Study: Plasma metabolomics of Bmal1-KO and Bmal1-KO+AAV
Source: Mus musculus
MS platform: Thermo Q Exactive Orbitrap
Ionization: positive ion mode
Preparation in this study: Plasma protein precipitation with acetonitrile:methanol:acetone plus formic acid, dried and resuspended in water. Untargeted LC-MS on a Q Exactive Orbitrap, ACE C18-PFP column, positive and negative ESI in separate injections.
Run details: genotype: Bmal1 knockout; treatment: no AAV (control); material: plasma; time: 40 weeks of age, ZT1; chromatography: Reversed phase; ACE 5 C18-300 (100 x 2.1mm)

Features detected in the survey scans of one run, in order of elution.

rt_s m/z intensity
471 132.102 6.2e5
471 171.992 5.9e5
471 199.987 3.8e5
471 184.985 3.4e5
471 166.086 2.9e5
471 232.154 2.0e5
471 128.951 1.9e5
471 115.964 1.6e5
471 186.980 1.2e5
471 104.107 1.2e5
471 143.959 1.1e5
471 100.510 5.3e5
471 98.014 4.1e5
471 293.062 3.7e5
471 148.977 3.6e5
471 184.536 2.4e5
471 108.518 2.0e5
471 109.522 1.9e5
471 74.097 1.8e5
471 100.011 1.4e5
471 90.507 1.4e5
471 194.066 1.3e5
471 175.531 1.0e5
471 288.107 5.9e5
471 196.044 2.0e5
472 190.049 4.7e5
472 264.141 5.4e5
472 261.122 3.0e5
472 154.990 1.0e5
473 185.128 2.0e5
473 156.042 5.9e5
473 388.253 4.8e5
473 176.971 2.1e5
473 371.227 1.1e5
475 410.104 1.7e5
476 185.164 1.3e5
477 263.138 1.9e5
477 329.109 1.1e5
477 148.039 1.1e5
478 287.160 1.4e5
